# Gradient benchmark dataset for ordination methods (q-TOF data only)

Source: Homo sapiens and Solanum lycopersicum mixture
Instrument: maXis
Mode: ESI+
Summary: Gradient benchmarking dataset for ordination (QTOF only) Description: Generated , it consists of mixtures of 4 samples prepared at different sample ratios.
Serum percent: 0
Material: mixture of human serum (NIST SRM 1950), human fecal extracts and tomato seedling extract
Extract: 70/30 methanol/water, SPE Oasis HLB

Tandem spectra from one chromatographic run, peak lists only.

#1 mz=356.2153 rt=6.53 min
103.0527 6
131.0473 20
135.0429 100
135.1148 6
136.0474 14
145.0613 5
161.0551 7
173.0619 5
175.0739 7
255.1371 5

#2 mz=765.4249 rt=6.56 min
297.1725 41
306.1155 19
478.2269 23
491.2625 100
492.2688 26
505.3881 26
507.2466 18
515.2397 29
663.3704 28
763.4217 22

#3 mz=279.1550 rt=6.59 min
121.0252 7
149.0223 100
150.0273 9
239.1324 7
257.1413 11
275.1515 26
276.1540 6

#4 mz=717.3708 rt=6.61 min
307.2238 5
467.1827 11
475.2300 4
491.2629 33
492.2642 10
515.3167 4
517.2797 5
615.2822 5
685.2896 5
717.3815 100

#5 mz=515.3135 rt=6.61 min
121.0986 5
131.0845 4
255.1229 5
283.2647 4
315.1975 5
414.2161 4
417.2129 4
455.3124 5
513.3558 6
515.3176 100

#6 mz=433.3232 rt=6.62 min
147.1164 12
159.1155 8
161.1313 61
162.1357 8
255.2110 55
256.2128 8
273.2207 100
274.2241 19
415.3210 11
416.3220 6

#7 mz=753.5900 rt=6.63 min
149.1316 11
163.1471 8
195.1376 14
209.1528 8
249.1850 9
263.2009 9
323.2710 11
341.2837 16
359.2936 100
360.2977 27

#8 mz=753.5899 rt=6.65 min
149.1314 11
163.1472 10
195.1372 12
209.1536 8
249.1847 10
263.2006 8
323.2729 12
341.2835 17
359.2936 100
360.2970 26

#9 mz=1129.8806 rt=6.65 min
323.2726 5
341.2833 14
359.2936 100
360.2972 25

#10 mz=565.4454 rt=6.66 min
135.1149 29
149.1318 43
163.1471 25
177.1635 16
195.1375 27
249.1841 19
323.2728 23
341.2835 21
359.2940 100
360.2976 29

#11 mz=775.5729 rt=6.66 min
359.2934 10
399.2865 100
400.2897 28
415.2523 5
433.2589 4

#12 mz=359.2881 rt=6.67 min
93.0682 25
95.0838 37
107.0835 56
109.0997 45
121.0994 68
133.0993 25
135.1152 100
147.1156 26
149.1312 76
163.1473 31

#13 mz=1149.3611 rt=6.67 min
341.2838 10
357.2793 9
359.2934 100
360.2974 25
399.2864 87
400.2899 15
755.5287 35
756.5338 20
773.5409 14
774.5455 8

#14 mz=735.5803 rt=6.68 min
135.1151 13
149.1305 13
163.1473 23
195.1388 18
249.1845 11
263.1994 12
323.2724 27
341.2835 22
359.2937 100
360.2965 24

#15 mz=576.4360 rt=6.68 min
121.1013 19
135.1139 28
149.1303 32
195.1400 24
263.1968 24
359.2912 49
360.2997 18
381.2761 21
399.2858 100
400.2935 31

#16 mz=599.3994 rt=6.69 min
165.0900 44
171.1171 14
183.1155 11
185.1304 13
203.1419 31
221.1529 100
222.1575 12
247.1675 20
287.1990 14
599.4049 18

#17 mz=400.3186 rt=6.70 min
95.0847 46
107.0842 49
121.1003 71
135.1159 100
147.1154 45
149.1322 91
163.1477 57
189.1636 38
323.2719 80
359.2914 69

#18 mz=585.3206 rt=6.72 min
95.0806 6
109.1003 9
137.1321 12
267.2670 49
268.2715 11
285.2766 14
341.3040 100
342.3140 22
343.3135 8
558.0154 10

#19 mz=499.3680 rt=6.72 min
182.9508 19
397.2388 49
415.1958 17
415.2562 53
433.2690 100
451.2751 98
452.2702 25
469.3590 45
470.3648 20
497.3709 44

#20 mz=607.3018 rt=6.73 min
156.0469 66
173.0717 16
184.0410 42
201.0654 18
229.1542 56
230.1608 14
249.0068 18
315.1378 16
381.2958 100
382.3030 30

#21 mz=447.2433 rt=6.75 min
149.0961 46
150.0667 12
151.0740 100
189.1241 14
191.1053 32
205.1252 11
206.1248 11
209.0185 11
313.2721 14
430.3398 9

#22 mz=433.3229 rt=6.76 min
133.1010 10
145.1007 13
147.1173 24
159.1151 14
161.1310 31
255.2106 98
256.2117 16
273.2203 100
274.2263 21
415.3215 14

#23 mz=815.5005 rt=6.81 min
322.2706 2
472.3454 2
489.3627 3
491.2645 2
515.3783 3
552.5377 4
553.5433 5
813.4242 2
813.4600 4
815.5098 100

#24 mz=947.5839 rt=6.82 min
341.2911 5
379.1469 4
471.3473 5
497.3182 4
499.3283 5
502.3505 5
511.3245 4
782.1109 4
947.5933 100

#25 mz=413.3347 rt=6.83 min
109.0988 4
123.0796 4
135.0803 4
151.0740 100
152.0768 15
165.0895 5
177.0894 11
191.1056 38
192.1095 7
205.1221 12

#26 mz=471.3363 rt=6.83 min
123.0799 5
147.0767 6
165.0936 10
277.0914 7
281.1376 6
321.2764 23
438.3044 5
454.3695 6
469.3745 6
471.3425 100

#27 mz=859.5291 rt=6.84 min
169.0270 3
247.2051 1
251.0891 1
313.1088 1
313.2692 4
403.2926 1
408.2668 1
412.2091 1
612.0132 1
859.5413 100

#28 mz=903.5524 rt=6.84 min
155.0706 2
164.0837 2
194.1122 2
259.2041 1
283.0139 2
292.2357 1
361.8960 2
470.3356 2
471.3486 6
903.5648 100

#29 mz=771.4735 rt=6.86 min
181.0864 35
311.1511 32
397.2668 100
398.2671 46
415.2909 71
457.2977 30
520.3766 38
622.0205 37
623.4052 82
753.4257 36

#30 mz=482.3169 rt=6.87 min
121.0990 7
151.0750 6
155.0068 8
187.1474 18
191.1794 10
247.1716 8
280.2658 5
310.3077 28
341.3063 100
342.3082 38
